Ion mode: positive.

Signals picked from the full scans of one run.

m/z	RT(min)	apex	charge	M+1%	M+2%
446.344	15.72	5.7e1	-	-	-
471.465	15.72	4.8e1	-	-	-
413.363	15.72	4.1e1	-	-	-
505.432	15.73	1.0e2	-	-	-
479.419	15.73	9.3e1	-	-	-
599.496	15.73	8.7e1	-	-	-
595.569	15.73	8.5e1	-	-	-
502.415	15.73	8.2e1	-	-	-
322.284	15.73	3.3e1	-	-	-
589.534	15.74	1.0e2	-	-	-
391.276	15.74	6.6e1	-	-	-
627.537	15.74	5.8e1	-	-	-
659.600	15.74	4.7e1	-	-	-
542.434	15.75	1.4e2	-	-	-
561.497	15.75	1.3e2	-	-	-
648.615	15.75	1.2e2	-	-	-
453.390	15.75	9.3e1	-	-	-
676.637	15.75	8.0e1	-	-	-
684.587	15.75	8.0e1	-	-	-
595.579	15.75	7.6e1	-	-	-
439.382	15.75	7.1e1	-	-	-
442.432	15.75	6.0e1	-	-	-
605.556	15.75	1.1e2	-	-	-
366.305	15.75	8.4e1	-	-	-
475.382	15.75	7.4e1	-	-	-
682.608	15.75	7.0e1	-	-	-
625.611	15.75	5.7e1	-	-	-
702.662	15.75	4.7e1	-	-	-
663.460	15.75	4.6e1	-	-	-
217.104	15.75	3.8e1	-	-	-
367.312	15.75	3.7e1	-	-	-
406.330	15.75	3.3e1	-	-	-
444.444	15.75	3.2e1	-	-	-
636.610	15.76	1.3e2	-	-	-
702.511	15.76	1.2e2	-	-	-
631.564	15.76	8.0e1	-	-	-
514.511	15.76	6.2e1	-	-	-
415.291	15.76	6.0e1	-	-	-
637.626	15.76	5.7e1	-	-	-
457.330	15.76	4.8e1	-	-	-
545.458	15.77	1.0e2	-	-	-
450.392	15.77	9.3e1	-	-	-
474.388	15.77	7.5e1	-	-	-
678.645	15.77	7.1e1	-	-	-
448.371	15.77	6.6e1	-	-	-
495.450	15.78	1.3e2	-	-	-
519.447	15.78	1.3e2	-	-	-
589.525	15.78	1.2e2	-	-	-
644.584	15.78	1.1e2	-	-	-
464.402	15.78	1.0e2	-	-	-
660.611	15.78	1.0e2	1	66	-
462.388	15.78	8.5e1	-	-	-
555.443	15.78	6.0e1	-	-	-
660.473	15.78	5.5e1	-	-	-
500.390	15.78	5.4e1	-	-	-
675.635	15.78	4.7e1	-	-	-
215.121	15.78	3.2e1	-	-	-
438.383	15.79	1.2e2	-	-	-
587.501	15.79	1.2e2	-	-	-
516.435	15.79	1.1e2	-	-	-
571.465	15.79	1.1e2	-	-	-
467.417	15.79	9.5e1	-	-	-
664.637	15.79	9.5e1	-	-	-
541.538	15.79	8.6e1	-	-	-
463.381	15.79	7.4e1	-	-	-
503.418	15.79	7.4e1	-	-	-
554.431	15.79	6.4e1	-	-	-
500.495	15.79	5.8e1	-	-	-
472.466	15.79	4.5e1	-	-	-
341.274	15.79	4.1e1	-	-	-
529.414	15.80	1.3e2	-	-	-
559.478	15.80	1.0e2	-	-	-
335.270	15.80	9.1e1	-	-	-
380.318	15.80	7.8e1	-	-	-
513.504	15.80	7.7e1	-	-	-
425.353	15.80	7.3e1	-	-	-
643.560	15.80	6.5e1	-	-	-
353.279	15.80	5.4e1	-	-	-
375.261	15.80	4.1e1	-	-	-
834.585	15.80	3.9e1	-	-	-
885.515	15.80	3.6e1	-	-	-
478.419	15.81	1.1e2	-	-	-
646.606	15.81	1.1e2	-	-	-
541.534	15.81	1.1e2	-	-	-
519.455	15.81	1.1e2	-	-	-
424.357	15.81	1.1e2	-	-	-
483.448	15.81	1.1e2	-	-	-
513.397	15.81	7.9e1	-	-	-
408.352	15.81	7.0e1	-	-	-
455.415	15.81	6.8e1	-	-	-
363.274	15.81	6.3e1	-	-	-
409.339	15.81	5.8e1	-	-	-
569.455	15.81	5.7e1	-	-	-
718.678	15.81	4.9e1	-	-	-
419.322	15.81	4.6e1	-	-	-
692.616	15.81	1.2e2	-	-	-
619.562	15.81	9.3e1	-	-	-
422.359	15.81	8.2e1	-	-	-
425.368	15.81	6.7e1	-	-	-
631.577	15.81	5.8e1	-	-	-
